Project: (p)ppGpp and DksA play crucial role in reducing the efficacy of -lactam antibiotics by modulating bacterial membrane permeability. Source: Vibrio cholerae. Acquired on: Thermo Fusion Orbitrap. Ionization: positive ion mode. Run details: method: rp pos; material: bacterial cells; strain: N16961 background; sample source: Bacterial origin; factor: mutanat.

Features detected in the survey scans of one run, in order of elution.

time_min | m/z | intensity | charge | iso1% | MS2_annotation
2.14 | 217.1183 | 3.9e4 | - | - |
2.17 | 393.0341 | 8.8e4 | 1 | 14 |
2.17 | 141.0159 | 8.1e4 | - | - |
2.17 | 290.9798 | 4.2e4 | - | - |
2.17 | 259.0299 | 4.1e4 | - | - |
2.20 | 101.0235 | 1.4e5 | - | - |
2.20 | 275.0075 | 1.3e5 | 1 | 10 |
2.20 | 202.1801 | 5.8e4 | 1 | 15 | 4-Hydroxy-1-(2-hydroxyethyl)-2,2,6,6-tetramethylpiperidine, C11H23NO2 [M+H]+
2.20 | 202.9863 | 5.1e4 | - | - |
2.20 | 279.0292 | 3.9e4 | - | - |
2.20 | 162.9978 | 3.9e4 | - | - |
2.29 | 148.9758 | 3.7e4 | - | - |
2.38 | 221.1537 | 4.6e5 | 1 | 15 | C14H21O2+
2.38 | 373.0982 | 1.9e5 | - | - |
2.38 | 99.0806 | 7.7e4 | - | - | C6H11O+
2.38 | 165.0910 | 3.8e4 | - | - |
2.41 | 73.0650 | 8.5e4 | - | - |
2.41 | 372.1058 | 3.8e4 | - | - |
2.46 | 297.0825 | 1.1e5 | - | - |
2.52 | 148.9758 | 3.5e4 | - | - |
2.55 | 355.0700 | 4.0e4 | - | - |
2.58 | 182.0812 | 2.7e5 | 1 | 10 | C9H12NO3+
2.58 | 154.1308 | 5.6e4 | - | - |
2.58 | 103.0755 | 4.1e4 | - | - |
2.61 | 101.0598 | 4.3e4 | - | - |
2.64 | 132.1021 | 5.5e5 | 1 | 8 |
2.64 | 86.0966 | 1.1e5 | 1 | 6 |
2.70 | 389.1119 | 8.0e4 | - | - |
2.70 | 99.0806 | 7.8e4 | - | - | C6H11O+
2.70 | 102.9704 | 7.8e4 | - | - |
2.76 | 95.0857 | 4.2e4 | - | - |
2.76 | 71.0857 | 4.1e4 | - | - |
2.76 | 274.1762 | 3.8e4 | 1 | 15 | C12H24N3O4+
2.79 | 155.1431 | 4.9e4 | - | - |
2.82 | 165.0910 | 4.1e4 | - | - |
2.91 | 132.1021 | 1.0e6 | 1 | 7 |
2.91 | 86.0966 | 2.1e5 | 1 | 6 |
3.00 | 259.0925 | 5.6e4 | - | - |
3.03 | 127.1118 | 5.0e4 | - | - | C8H15O+
3.11 | 307.0834 | 4.7e5 | 2 | 21 |
3.11 | 613.1594 | 1.1e5 | 1 | 24 |
3.14 | 138.1359 | 6.6e4 | - | - |
3.14 | 308.0812 | 4.4e4 | 2 | 27 |
3.26 | 447.1166 | 1.8e5 | - | - |
3.29 | 137.1327 | 5.5e5 | - | - |
3.32 | 153.1275 | 4.4e5 | - | - |
3.35 | 85.1013 | 5.8e4 | - | - |
3.35 | 215.1390 | 4.2e4 | - | - |
3.35 | 133.0860 | 3.6e4 | - | - |
3.38 | 445.1203 | 8.5e5 | 1 | 31 |
3.38 | 165.0910 | 4.0e4 | - | - |
3.41 | 462.1467 | 4.6e4 | 1 | 32 |
3.50 | 81.0700 | 1.6e5 | - | - |
3.50 | 234.2428 | 4.7e4 | - | - | C13H32NO2+
3.68 | 165.0910 | 3.9e4 | - | - |
3.71 | 314.0918 | 9.1e4 | - | - |
3.76 | 268.1041 | 2.8e5 | - | - |
3.79 | 261.1446 | 8.2e4 | - | - |
3.79 | 526.6411 | 3.5e4 | 2 | 49 |
3.85 | 194.1176 | 1.0e5 | 1 | 12 |
3.85 | 448.1165 | 4.6e4 | - | - |
3.88 | 171.0628 | 4.3e4 | - | - |
3.91 | 284.0992 | 1.3e6 | 1 | 12 | C10H14N5O5+
3.91 | 247.1289 | 3.8e5 | - | - | Val-Glu, C10H18N2O5 [M+H]+
3.91 | 269.0881 | 3.2e5 | 1 | 11 |
3.91 | 137.0459 | 3.0e5 | - | - |
3.91 | 291.0700 | 3.0e5 | 1 | 10 |
3.91 | 152.0568 | 2.1e5 | - | - | C5H6N5O+
3.91 | 306.0809 | 1.9e5 | 1 | 12 |
3.91 | 307.0440 | 3.6e4 | - | - |
3.94 | 880.1897 | 6.1e4 | 1 | 33 |
4.00 | 163.9767 | 8.7e4 | - | - |
4.03 | 375.1148 | 3.3e5 | 1 | 15 |
4.03 | 605.6758 | 3.5e4 | - | - |
4.15 | 488.6494 | 6.5e4 | 2 | 35 |
4.18 | 517.1784 | 4.8e4 | 2 | 43 |
4.21 | 495.6575 | 1.0e6 | 2 | 37 |
4.21 | 251.1503 | 5.3e4 | - | - |
4.21 | 990.3071 | 3.6e4 | - | - |
4.27 | 263.0696 | 7.1e4 | - | - | C9H15N2O5S+
4.27 | 590.6705 | 4.7e4 | - | - |
4.30 | 524.6599 | 6.9e4 | 2 | 36 |
4.33 | 597.6783 | 1.1e6 | 2 | 48 |
4.33 | 608.6693 | 3.7e5 | 2 | 54 |
4.33 | 619.6604 | 1.5e5 | 2 | 47 |
4.33 | 630.6514 | 6.1e4 | 2 | 54 |
4.35 | 616.6516 | 8.6e4 | 2 | 51 |
4.35 | 609.6573 | 5.5e4 | 2 | 56 |
4.35 | 624.1338 | 4.9e4 | 2 | 111 |
4.35 | 627.6430 | 4.8e4 | 2 | 51 |
4.38 | 276.1078 | 1.5e5 | - | - |
4.38 | 298.0897 | 1.1e5 | - | - |
4.38 | 502.6651 | 5.8e4 | 2 | 43 |
4.38 | 121.0860 | 4.3e4 | - | - |
4.41 | 538.1837 | 7.2e4 | 2 | 57 |
4.47 | 166.0863 | 2.2e6 | 1 | 11 | Phenylalanine, C9H11NO2 [M+H]+
4.47 | 120.0809 | 3.7e5 | - | - | C8H10N+
4.53 | 479.1873 | 2.9e5 | 1 | 21 |
4.53 | 768.1225 | 4.4e4 | 1 | 21 | C21H37N7O16P3S+
4.59 | 367.6407 | 1.1e5 | 2 | 28 |
